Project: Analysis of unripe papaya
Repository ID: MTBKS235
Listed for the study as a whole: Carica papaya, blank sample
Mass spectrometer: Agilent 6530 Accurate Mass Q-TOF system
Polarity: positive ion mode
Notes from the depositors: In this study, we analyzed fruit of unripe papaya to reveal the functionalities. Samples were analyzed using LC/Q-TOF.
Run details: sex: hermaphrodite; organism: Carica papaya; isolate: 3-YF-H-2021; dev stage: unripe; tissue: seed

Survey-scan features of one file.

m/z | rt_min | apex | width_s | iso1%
130.962 | 0.09 | 1.3e3 | 3 | -
182.975 | 0.13 | 1.8e3 | 5 | -
142.957 | 0.14 | 1.2e3 | 2 | -
128.951 | 0.29 | 1.5e3 | 14 | -
182.975 | 0.30 | 2.0e3 | 9 | -
255.936 | 0.34 | 2.0e3 | 10 | -
153.031 | 0.36 | 1.2e3 | 4 | -
112.005 | 0.40 | 2.1e3 | 2 | -
175.974 | 0.41 | 1.2e3 | 8 | -
128.949 | 0.42 | 1.3e3 | 2 | -
142.960 | 0.49 | 1.2e3 | 20 | -
182.977 | 0.50 | 2.1e3 | 5 | -
255.941 | 0.51 | 1.8e3 | 6 | -
130.964 | 0.53 | 1.9e3 | 28 | -
198.939 | 0.56 | 1.5e3 | 12 | -
153.949 | 0.57 | 1.2e3 | 10 | -
143.001 | 0.61 | 2.4e3 | 7 | -
182.975 | 0.62 | 1.9e3 | 1 | -
129.021 | 0.67 | 1.2e3 | 21 | -
255.936 | 0.68 | 1.7e3 | 4 | -
223.986 | 0.68 | 1.9e3 | 14 | -
128.951 | 0.69 | 1.2e3 | 4 | -
182.975 | 0.71 | 1.9e3 | 6 | -
182.975 | 0.79 | 2.4e3 | 5 | -
154.966 | 0.80 | 1.3e3 | 32 | -
223.986 | 0.84 | 2.0e3 | 14 | -
152.037 | 0.84 | 1.2e3 | 1 | -
214.912 | 0.85 | 1.6e3 | 20 | -
128.951 | 0.86 | 1.4e3 | 28 | -
142.999 | 0.90 | 2.7e3 | 43 | -
139.963 | 0.91 | 1.2e3 | 14 | -
182.975 | 0.94 | 2.1e3 | 4 | -
153.948 | 0.95 | 1.5e3 | 24 | -
182.977 | 0.96 | 2.2e3 | 3 | -
96.960 | 0.99 | 1.5e3 | 31 | -
182.972 | 1.03 | 1.6e3 | 1 | -
198.938 | 1.10 | 1.3e3 | 16 | -
182.976 | 1.13 | 1.9e3 | 2 | -
198.937 | 1.15 | 1.2e3 | 4 | -
182.978 | 1.21 | 1.8e3 | 2 | -
182.973 | 1.26 | 1.7e3 | 4 | -
96.960 | 1.26 | 1.6e3 | 28 | -
128.951 | 1.30 | 1.5e3 | 24 | -
182.977 | 1.31 | 1.6e3 | 4 | -
175.975 | 1.34 | 1.2e3 | 14 | -
182.978 | 1.41 | 1.6e3 | 2 | -
182.975 | 1.46 | 1.7e3 | 4 | -
175.976 | 1.47 | 1.2e3 | 2 | -
140.953 | 1.47 | 1.5e3 | 6 | -
130.964 | 1.49 | 1.9e3 | 48 | -
153.948 | 1.49 | 1.2e3 | 18 | -
470.268 | 1.52 | 2.5e3 | 2 | -
182.977 | 1.52 | 1.6e3 | 2 | -
217.627 | 1.52 | 1.3e3 | 6 | -
140.951 | 1.55 | 2.4e3 | 8 | -
129.138 | 1.55 | 1.3e3 | 12 | -
153.949 | 1.56 | 1.2e3 | 8 | -
470.266 | 1.58 | 3.1e3 | 7 | -
252.162 | 1.61 | 1.9e3 | 1 | -
88.948 | 1.61 | 1.3e3 | 3 | -
140.962 | 1.62 | 2.3e3 | 2 | -
414.889 | 1.63 | 2.5e3 | 1 | -
215.913 | 1.63 | 1.2e3 | 3 | -
338.948 | 1.63 | 2.3e3 | 1 | -
301.042 | 1.64 | 2.1e3 | 6 | -
154.965 | 1.64 | 1.6e3 | 13 | -
273.952 | 1.64 | 1.5e3 | 4 | -
526.898 | 1.65 | 3.4e3 | 5 | -
113.009 | 1.65 | 2.8e3 | 7 | -
258.978 | 1.65 | 2.2e3 | 5 | -
513.886 | 1.65 | 2.1e3 | 5 | -
470.910 | 1.65 | 2.1e3 | 6 | -
130.021 | 1.65 | 1.9e3 | 8 | -
216.911 | 1.65 | 1.8e3 | 5 | -
402.899 | 1.65 | 1.6e3 | 7 | -
271.025 | 1.65 | 1.6e3 | 4 | -
416.874 | 1.65 | 1.5e3 | 4 | -
451.902 | 1.65 | 1.3e3 | 3 | -
496.905 | 1.65 | 3.4e3 | 6 | -
540.878 | 1.65 | 3.3e3 | 5 | -
497.907 | 1.65 | 2.9e3 | 6 | -
413.908 | 1.65 | 2.5e3 | 2 | -
414.213 | 1.65 | 2.1e3 | 7 | -
528.881 | 1.65 | 2.0e3 | 5 | -
452.897 | 1.65 | 1.6e3 | 5 | -
500.899 | 1.65 | 1.6e3 | 5 | 44
484.889 | 1.65 | 1.6e3 | 3 | -
627.869 | 1.65 | 1.5e3 | 4 | -
671.846 | 1.65 | 1.3e3 | 5 | -
498.904 | 1.65 | 3.6e3 | 6 | -
441.966 | 1.65 | 3.3e3 | 5 | -
271.944 | 1.65 | 3.1e3 | 6 | -
339.956 | 1.65 | 2.4e3 | 4 | -
541.880 | 1.65 | 2.3e3 | 5 | -
655.858 | 1.65 | 2.2e3 | 5 | -
527.896 | 1.65 | 2.1e3 | 6 | -
129.977 | 1.65 | 1.9e3 | 8 | -
450.901 | 1.65 | 1.5e3 | 5 | -
613.882 | 1.65 | 1.5e3 | 6 | -
469.908 | 1.65 | 1.5e3 | 5 | -
557.868 | 1.65 | 1.4e3 | 4 | -
272.024 | 1.65 | 1.3e3 | 4 | -
543.876 | 1.65 | 1.3e3 | 4 | -
699.853 | 1.65 | 1.2e3 | 3 | -
297.942 | 1.66 | 3.7e3 | 5 | -
314.917 | 1.66 | 3.6e3 | 5 | 23
642.871 | 1.66 | 3.6e3 | 5 | 51
336.920 | 1.66 | 3.5e3 | 5 | -
525.901 | 1.66 | 2.7e3 | 5 | -
339.960 | 1.66 | 2.6e3 | 6 | -
584.885 | 1.66 | 2.5e3 | 5 | -
300.043 | 1.66 | 2.4e3 | 6 | -
468.907 | 1.66 | 2.3e3 | 5 | -
583.888 | 1.66 | 2.2e3 | 5 | 41
612.881 | 1.66 | 2.2e3 | 5 | -
309.971 | 1.66 | 2.1e3 | 6 | -
416.879 | 1.66 | 2.0e3 | 2 | -
611.883 | 1.66 | 1.6e3 | 5 | -
310.969 | 1.66 | 1.6e3 | 6 | -
484.883 | 1.66 | 1.5e3 | 2 | -
516.881 | 1.66 | 1.3e3 | 3 | -
586.878 | 1.66 | 1.2e3 | 3 | -
442.875 | 1.66 | 3.7e3 | 6 | 42
257.975 | 1.66 | 3.3e3 | 5 | -
270.027 | 1.66 | 3.3e3 | 5 | -
156.048 | 1.66 | 3.2e3 | 6 | -
252.161 | 1.66 | 3.1e3 | 6 | -
428.900 | 1.66 | 3.0e3 | 5 | -
353.942 | 1.66 | 2.8e3 | 5 | -
414.894 | 1.66 | 2.6e3 | 2 | -
201.041 | 1.66 | 2.0e3 | 7 | -
450.898 | 1.66 | 1.8e3 | 4 | -
585.883 | 1.66 | 1.8e3 | 5 | 60
444.954 | 1.66 | 1.4e3 | 2 | -
451.905 | 1.66 | 1.4e3 | 3 | -
558.862 | 1.66 | 1.4e3 | 4 | -
301.896 | 1.66 | 1.2e3 | 3 | -
386.923 | 1.67 | 3.9e3 | 6 | 33
167.011 | 1.67 | 3.8e3 | 7 | -
328.895 | 1.67 | 3.6e3 | 6 | -
399.905 | 1.67 | 3.4e3 | 6 | -
284.926 | 1.67 | 3.3e3 | 4 | -
512.883 | 1.67 | 3.2e3 | 6 | -
263.932 | 1.67 | 3.1e3 | 6 | -
427.912 | 1.67 | 2.8e3 | 5 | -
656.855 | 1.67 | 2.8e3 | 5 | 59
499.904 | 1.67 | 2.6e3 | 6 | -
370.956 | 1.67 | 2.4e3 | 6 | -
582.888 | 1.67 | 2.2e3 | 5 | -
326.987 | 1.67 | 2.2e3 | 7 | -
610.883 | 1.67 | 2.1e3 | 4 | -
254.939 | 1.67 | 2.0e3 | 3 | -
626.867 | 1.67 | 1.8e3 | 5 | -
598.866 | 1.67 | 1.8e3 | 5 | 48
415.878 | 1.67 | 1.7e3 | 3 | -
328.983 | 1.67 | 1.7e3 | 6 | 33
143.957 | 1.67 | 1.6e3 | 12 | -
628.862 | 1.67 | 1.5e3 | 5 | -
344.870 | 1.67 | 1.5e3 | 5 | -
310.974 | 1.67 | 1.4e3 | 6 | -
466.876 | 1.67 | 1.3e3 | 4 | -
614.866 | 1.67 | 1.2e3 | 2 | -
313.921 | 1.67 | 3.6e3 | 5 | -
108.961 | 1.67 | 3.6e3 | 6 | -
222.939 | 1.67 | 2.9e3 | 7 | -
654.856 | 1.67 | 2.8e3 | 4 | -
514.881 | 1.67 | 2.5e3 | 5 | 47
413.914 | 1.67 | 2.2e3 | 2 | -
556.870 | 1.67 | 1.9e3 | 5 | -
286.923 | 1.67 | 1.6e3 | 6 | -
302.895 | 1.67 | 1.2e3 | 8 | -
524.899 | 1.67 | 3.2e3 | 5 | -
300.900 | 1.67 | 2.6e3 | 4 | -
139.969 | 1.67 | 2.5e3 | 5 | -
230.888 | 1.67 | 2.3e3 | 9 | -
285.028 | 1.67 | 2.2e3 | 6 | -
115.020 | 1.67 | 2.0e3 | 5 | -
401.901 | 1.67 | 1.8e3 | 4 | -
415.882 | 1.67 | 1.6e3 | 5 | -
88.950 | 1.67 | 1.6e3 | 4 | -
285.926 | 1.67 | 1.4e3 | 4 | -
84.035 | 1.67 | 1.3e3 | 7 | -
116.987 | 1.67 | 1.3e3 | 3 | -
186.959 | 1.68 | 3.0e3 | 6 | -
265.928 | 1.68 | 2.5e3 | 8 | -
300.907 | 1.68 | 2.2e3 | 4 | -
244.995 | 1.68 | 2.0e3 | 6 | -
627.862 | 1.68 | 1.4e3 | 3 | -
672.838 | 1.68 | 1.3e3 | 6 | -
658.847 | 1.68 | 1.2e3 | 6 | -
114.013 | 1.68 | 1.2e3 | 7 | -
244.001 | 1.68 | 3.5e3 | 7 | -
140.963 | 1.68 | 2.4e3 | 4 | -
443.965 | 1.68 | 1.7e3 | 5 | -
160.992 | 1.68 | 1.2e3 | 5 | -
311.968 | 1.68 | 1.2e3 | 4 | -
229.000 | 1.69 | 2.5e3 | 6 | -
118.515 | 1.69 | 1.3e3 | 5 | -
234.176 | 1.69 | 2.3e3 | 3 | -
143.960 | 1.69 | 1.7e3 | 6 | -
